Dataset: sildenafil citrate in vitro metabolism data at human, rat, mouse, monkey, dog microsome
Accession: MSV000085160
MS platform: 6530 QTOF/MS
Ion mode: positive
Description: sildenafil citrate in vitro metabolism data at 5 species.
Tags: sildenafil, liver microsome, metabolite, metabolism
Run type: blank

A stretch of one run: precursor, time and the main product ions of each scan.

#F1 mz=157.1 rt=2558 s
Ion m/z, I
154.6, 6.6
153.9, 9.1
147.2, 11.0
146.3, 6.8
144.0, 6.6
137.0, 10.3
128.4, 6.6
123.0, 53.4
115.1, 13.2
104.9, 15.4
104.1, 7.0
104.1, 6.2
102.9, 26.4
101.1, 6.6
101.0, 100.0

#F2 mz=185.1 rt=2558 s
Ion m/z, I
182.8, 3.3
176.9, 7.6
172.1, 1.2
170.4, 1.1
161.3, 2.8
142.9, 4.8
131.0, 3.0
127.0, 2.1
122.9, 5.0
120.9, 11.0
104.9, 5.9
102.9, 8.5
102.1, 7.5
102.0, 24.7
101.8, 2.5
101.5, 2.5
101.0, 100.0
100.7, 2.7

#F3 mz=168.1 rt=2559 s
Ion m/z, I
160.2, 14.3
147.3, 11.0
131.7, 11.2
130.3, 10.0
117.9, 11.0
113.0, 31.8
109.1, 10.7
108.0, 10.2
107.1, 10.7
103.0, 100.0
101.0, 10.0
101.0, 94.3

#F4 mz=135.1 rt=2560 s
Ion m/z, I
133.0, 23.2
132.6, 3.8
132.3, 8.0
132.1, 100.0
130.8, 4.6
125.9, 3.9
121.1, 25.0
120.1, 49.0
116.7, 4.6
109.4, 4.0
106.7, 3.5
106.1, 15.5
105.0, 11.2
102.9, 8.6
102.8, 4.4
102.6, 3.8

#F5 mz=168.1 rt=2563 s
Ion m/z, I
166.5, 20.8
142.8, 17.7
139.6, 21.5
133.1, 24.9
132.9, 38.3
116.0, 55.0
113.9, 100.0
113.4, 21.8
113.0, 61.8
107.0, 54.6
105.0, 59.4
104.7, 18.3
104.7, 24.3

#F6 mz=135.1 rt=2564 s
Ion m/z, I
125.9, 50.1
122.2, 8.9
122.1, 100.0
121.3, 13.1
121.1, 32.7
112.7, 9.2
108.1, 70.6
104.9, 37.7
101.0, 35.1

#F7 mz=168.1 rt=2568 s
Ion m/z, I
166.4, 10.0
166.2, 12.3
160.9, 100.0
153.0, 10.1
150.3, 13.1
150.1, 13.9
149.4, 15.5
138.9, 36.4
126.8, 9.1
125.0, 9.2
122.0, 67.9
103.1, 29.5
103.0, 35.0

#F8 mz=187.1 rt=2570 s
Ion m/z, I
172.9, 15.3
151.9, 3.4
142.9, 13.8
127.9, 3.6
123.0, 8.7
111.0, 13.2
107.0, 16.5
105.0, 5.6
104.9, 12.8
104.9, 9.6
104.0, 10.5
103.0, 11.3
103.0, 13.0
102.1, 4.5
102.0, 16.1
101.6, 6.6
101.3, 4.3
101.0, 100.0

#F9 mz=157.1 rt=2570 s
Ion m/z, I
150.6, 8.5
141.9, 7.4
140.8, 7.4
137.9, 23.3
135.1, 10.2
134.0, 36.4
124.8, 9.8
121.0, 55.8
115.1, 100.0
105.4, 7.5
105.1, 8.6
104.9, 33.6
101.0, 21.4

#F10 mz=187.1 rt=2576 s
Ion m/z, I
164.8, 2.4
162.9, 9.0
160.9, 3.4
157.9, 2.6
144.9, 14.5
132.0, 3.0
126.0, 9.7
125.1, 2.8
106.9, 19.1
105.0, 3.8
104.9, 8.6
104.0, 28.2
103.3, 3.8
103.0, 48.8
102.0, 15.2
101.0, 100.0
100.6, 2.8
100.5, 2.7

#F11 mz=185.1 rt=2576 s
Ion m/z, I
170.2, 2.8
129.0, 10.2
126.9, 8.0
119.0, 2.2
118.0, 6.9
115.9, 2.3
115.1, 6.2
112.0, 6.6
109.0, 6.4
104.9, 4.1
102.9, 13.4
102.3, 2.1
102.0, 5.1
101.1, 2.2
101.0, 2.6
101.0, 100.0
100.2, 2.5
100.1, 2.6

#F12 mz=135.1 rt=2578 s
Ion m/z, I
130.6, 7.0
121.1, 100.0
109.4, 9.6
104.9, 28.8
102.9, 24.7
